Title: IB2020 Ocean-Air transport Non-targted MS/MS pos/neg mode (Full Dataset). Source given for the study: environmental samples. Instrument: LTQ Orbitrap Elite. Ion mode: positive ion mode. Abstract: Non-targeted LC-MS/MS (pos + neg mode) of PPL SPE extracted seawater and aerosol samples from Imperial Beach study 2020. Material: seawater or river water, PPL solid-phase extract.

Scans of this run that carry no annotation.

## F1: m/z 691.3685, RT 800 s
   Ion m/z     I(rel)
=====================
   691.360        999
   572.422          8
   571.416         36
   460.264          7
   271.835          6
   259.211          6
   235.148          8
   234.041          7
   219.143          6
   141.852          8
    78.055          6
    59.923          6

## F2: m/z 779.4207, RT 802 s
   Ion m/z     I(rel)
=====================
   779.418        999
   777.532         31
   733.082         10
   661.471         15
   660.465         31
   659.463         25
   527.037         11
   455.332         25
   341.268         17
   297.243         11
   121.075         11
    96.957         10
    89.882         10
    72.015         10

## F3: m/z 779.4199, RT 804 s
   Ion m/z     I(rel)
=====================
   779.416        999
   777.529         16
   660.467         10
   659.469         17
   455.331         14

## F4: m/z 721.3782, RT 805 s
   Ion m/z     I(rel)
=====================
   721.368        999
   660.454         30
   466.069         27
   456.178         26
   428.305         72
   427.301        155
   406.444         26
   390.780         27
   341.095         26
   313.183         27
   248.089         31
   138.958         31
    60.885         31
    59.013         26

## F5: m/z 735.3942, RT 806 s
   Ion m/z     I(rel)
=====================
   735.391        999
   667.784          5
   616.439         16
   615.434         17
   328.959          5
   291.163          7
   165.870          7
    77.946          6
    75.973          5

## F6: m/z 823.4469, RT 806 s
   Ion m/z     I(rel)
=====================
   823.442        999
   821.552         19
   703.486         25
   637.491          6
   600.285          6
   486.821          6
   303.352          6
   155.964          6
   134.868          6
   134.068          7
    87.092          6
    69.997          5
    53.936          6

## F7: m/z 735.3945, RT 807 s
   Ion m/z     I(rel)
=====================
   735.391        999
   616.441         11
   615.441         28
   442.329          5
   196.013          5
   121.042          5
   109.945          5
    92.064          5

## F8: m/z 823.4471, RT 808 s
   Ion m/z     I(rel)
=====================
   823.442        999
   821.555         15
   802.297          5
   799.491          5
   704.484         15
   703.485         17
   499.113          5
   411.735          5
   385.284          8
   341.264          9
   125.161          5

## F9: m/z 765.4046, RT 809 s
   Ion m/z     I(rel)
=====================
   765.393        999
   684.252         21
   675.150         25
   644.468         23
   631.736         21
   365.434         21
   293.798         25
   214.242         23
   175.095         24
   134.014         23
   110.107         23
    98.865         21
    70.890         21
    61.013         22

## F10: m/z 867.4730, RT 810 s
   Ion m/z     I(rel)
=====================
   867.468        999
   748.507          9
   747.517         19
   734.452          6
   495.968          6
   446.948          7
   341.266          6
   260.860          6
   142.917          6
   111.101          6
   108.123          6
    86.920          5

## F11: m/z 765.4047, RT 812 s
   Ion m/z     I(rel)
=====================
   646.450        571
   645.456        999
   395.380        269
   341.264        760
   324.727        264
   283.261        616
   268.888        267
   179.044        258
   153.057        238
   108.963        235
    85.894        249
    66.042        308

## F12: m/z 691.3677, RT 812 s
   Ion m/z     I(rel)
=====================
   691.366        999
   641.326          6
   623.722          5
   610.421          6
   572.412         18
   571.418         29
   554.535          6
   450.298         12
   449.296         19
   446.447          6
   412.429          6
   309.277         48
   252.247          6
    61.004          5

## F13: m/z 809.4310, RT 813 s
   Ion m/z     I(rel)
=====================
   690.478        593
   689.471        619
   515.342        220
   488.532        217
   408.907        226
   405.980        293
   385.294        303
   341.265        412
   283.263        502
   262.051        231
   255.232        999
   227.201        254
   182.840        234
   142.975        214

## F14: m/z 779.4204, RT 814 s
   Ion m/z     I(rel)
=====================
   779.417        999
   777.519          8
   660.463         10
   659.469         17
   341.264          7

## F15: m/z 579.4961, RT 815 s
   Ion m/z     I(rel)
=====================
   579.494        999
   578.484         26

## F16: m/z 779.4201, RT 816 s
   Ion m/z     I(rel)
=====================
   779.417        999
   777.520          9
   660.471         11
   659.467         16

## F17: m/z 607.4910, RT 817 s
   Ion m/z     I(rel)
=====================
   607.489        999
   341.265         11
   340.252         18
   339.249        124
   311.218          6

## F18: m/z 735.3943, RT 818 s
   Ion m/z     I(rel)
=====================
   735.392        999
   725.391          8
   619.774          9
   615.433         20
   385.270          8
   364.868          8
   358.311          8
   355.855          9
   304.977          8
   292.305          8
   233.153          9
   113.032          8
    64.957          8
    61.037          8

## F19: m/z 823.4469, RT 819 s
   Ion m/z     I(rel)
=====================
   823.442        999
   821.581         12
   770.322          6
   756.747          6
   704.488         12
   703.485         20
   633.943          9
   589.898          6
   556.977          6
   438.935          7
   434.839         10
   385.292         14
   283.263          9
   168.809          6

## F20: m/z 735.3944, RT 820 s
   Ion m/z     I(rel)
=====================
   735.390        999
   670.338          7
   651.870          6
   643.448          7
   616.440          7
   615.443         24
   229.007          7
   203.849          6
   185.031          6
   167.198          6
   156.204          6
    77.009          6
    62.024          6
    53.903          6

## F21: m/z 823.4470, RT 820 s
   Ion m/z     I(rel)
=====================
   823.442        999
   821.549         12
   819.176          7
   738.055          7
   704.486         14
   703.493         25
   474.983          8
   341.269         11
   249.792          6
   140.822          8
   132.865          7
    98.882          7
    63.027          6
    62.893          6

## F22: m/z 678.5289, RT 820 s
   Ion m/z     I(rel)
=====================
   660.504         35
   558.403         50
   557.401         95
   485.339         33
   393.278        170
   392.276        999
   385.289         61
   384.279        122
   383.275        432
   371.126         48
   341.263         46
   309.277        153
   283.262        105
   255.230         40

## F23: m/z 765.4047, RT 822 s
   Ion m/z     I(rel)
=====================
   646.450        540
   645.443        999
   599.561        307
   471.322        338
   341.263        561
   297.238        518
   283.261        485
   255.230        648
   227.199        829
    78.984        290

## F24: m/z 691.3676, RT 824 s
   Ion m/z     I(rel)
=====================
   691.365        999
   572.419         16
   571.418         29
   449.297          8
   311.293         32
   309.278        250
   307.261         22

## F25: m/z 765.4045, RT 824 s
   Ion m/z     I(rel)
=====================
   758.679        260
   645.448        999
   570.736        242
   489.849        244
   335.242        234
   287.158        245
   283.263        402
   276.060        232
   255.231        439
   230.916        383
   227.201        862
   135.842        255
   108.032        276

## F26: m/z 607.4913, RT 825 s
   Ion m/z     I(rel)
=====================
   607.489        999
   341.264         11
   340.253         25
   339.249        129

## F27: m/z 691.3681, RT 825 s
   Ion m/z     I(rel)
=====================
   691.366        999
   572.416         14
   571.417         25
   449.297          8
   435.278         10
   311.294         35
   309.278        269
   307.262         15
    97.101          6

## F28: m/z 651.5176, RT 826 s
   Ion m/z     I(rel)
=====================
   651.515        999
   396.346         21
   384.279         52
   383.275        268
   370.330         19
   352.318          8
   311.293         19
   310.281         18
   309.278         56
   298.280         22
   297.277         36
   295.260          8
   283.262         51
   159.075         13

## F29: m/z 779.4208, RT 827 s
   Ion m/z     I(rel)
=====================
   779.417        999
   659.467         19
   341.265          6

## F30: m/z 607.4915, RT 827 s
   Ion m/z     I(rel)
=====================
   607.489        999
   341.265         10
   340.252         24
   339.249        141
   311.218          5

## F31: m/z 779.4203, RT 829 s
   Ion m/z     I(rel)
=====================
   779.416        999
   660.460          6
   659.469         19

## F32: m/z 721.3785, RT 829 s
   Ion m/z     I(rel)
=====================
   721.368        999
   602.425         12
   601.427         29
   427.302          8
   283.263          8
   255.231         46
   227.200         12
    89.060          7
    72.908          6

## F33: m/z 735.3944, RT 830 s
   Ion m/z     I(rel)
=====================
   735.391        999
   615.440         26

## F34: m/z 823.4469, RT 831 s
   Ion m/z     I(rel)
=====================
   823.443        999
   704.492         15
   703.491         23
   678.126          6
   563.692          6
   445.002          6
   441.184          7
   377.955          7
   341.265         10
   314.276          6
   283.264         12
   218.752          6
   124.102          6
   107.996          6

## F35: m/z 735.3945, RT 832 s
   Ion m/z     I(rel)
=====================
   735.391        999
   615.439         21
    85.109          5

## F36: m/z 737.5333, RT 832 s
   Ion m/z     I(rel)
=====================
   737.528        999
   735.510         10
   735.380         26
   443.293          6
   428.285         16
   427.281         59
   425.263          8
   335.250          7
   334.243         17
   333.239         88

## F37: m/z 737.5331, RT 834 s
   Ion m/z     I(rel)
=====================
   737.528        999
   735.390          8
   428.285         19
   427.281         62
   335.252          5
   334.243         22
   333.239         98

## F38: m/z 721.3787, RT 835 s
   Ion m/z     I(rel)
=====================
   679.360        330
   652.182        461
   651.964        394
   602.425        720
   601.422        999
   427.302        529
   315.301        327
   298.205        331
   276.824        399
   125.046        331
   119.027        477
    51.921        320

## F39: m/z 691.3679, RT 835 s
   Ion m/z     I(rel)
=====================
   691.365        999
   571.419         31
   415.752         10
   414.027          7
   383.882          6
   282.209          6
   273.049          7
   260.252          7
   249.762          6
   219.879          7
   189.147          6
   160.946          6
   137.054          7
   130.947          7

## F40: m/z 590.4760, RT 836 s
   Ion m/z     I(rel)
=====================
   590.477        999
   469.349         21
   363.269         26
   362.265         82
   349.254         66
   348.250        233
   335.252         14
   333.238          5
   326.323          5
   309.324          6

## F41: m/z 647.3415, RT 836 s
   Ion m/z     I(rel)
=====================
   647.339        999
   568.382          8
   529.396          5
   528.394         44
   527.390         45
   362.265         22

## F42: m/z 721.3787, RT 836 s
   Ion m/z     I(rel)
=====================
   721.377        999
   602.429         11
   601.427         25

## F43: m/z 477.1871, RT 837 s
   Ion m/z     I(rel)
=====================
   477.182         50
   473.198         17
   472.180        172
   467.175         13
   454.169        255
   449.164        999
   436.158         45
   434.143         25
   431.153        471
   429.137         28
   413.142         83
   411.128        153
   395.131         46
   393.116         16

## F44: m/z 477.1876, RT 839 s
   Ion m/z     I(rel)
=====================
   477.188         56
   472.179        186
   467.172         21
   454.169        246
   449.164        999
   436.159         34
   434.142         21
   431.153        409
   429.137         20
   413.143         84
   411.127        121
   409.109         17
   407.115         24
   395.130         47

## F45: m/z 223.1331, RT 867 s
   Ion m/z     I(rel)
=====================
   223.130        999
   205.158        126
   205.121        149
   191.106        290
   181.086         71
   163.147         91
   163.111        243
   163.075        117
   149.132        107
   149.096        224
   145.101        129
   131.085         88
   117.054        137
   109.064         71

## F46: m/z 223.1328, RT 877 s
   Ion m/z     I(rel)
=====================
   223.129        999
   205.158        106
   205.122        169
   191.106        316
   163.147        120
   163.111        271
   163.075        147
   149.096        239
   149.059         75
   145.101        150
   135.080         72
   131.085         99
   121.100         88
   117.054        166

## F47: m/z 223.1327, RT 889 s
   Ion m/z     I(rel)
=====================
   223.129        999
   205.158        117
   205.121        167
   191.105        321
   163.147         91
   163.111        262
   163.075        154
   149.095        247
   145.101        141
   135.080         85
   131.085        100
   121.101         85
   117.054        179
   109.064         89

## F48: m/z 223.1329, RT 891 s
   Ion m/z     I(rel)
=====================
   223.130        999
   205.158        112
   205.122        168
   191.106        258
   177.127         73
   163.147        117
   163.111        260
   163.075        140
   149.132         73
   149.095        252
   145.101        164
   131.085         93
   121.101         79
   117.054        161

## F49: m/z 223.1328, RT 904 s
   Ion m/z     I(rel)
=====================
   223.130        999
   205.158        117
   205.122        149
   191.106        268
   181.085         74
   167.070         81
   163.148        116
   163.111        243
   163.075        125
   149.132         75
   149.096        226
   145.101        120
   131.085         82
   121.101         84
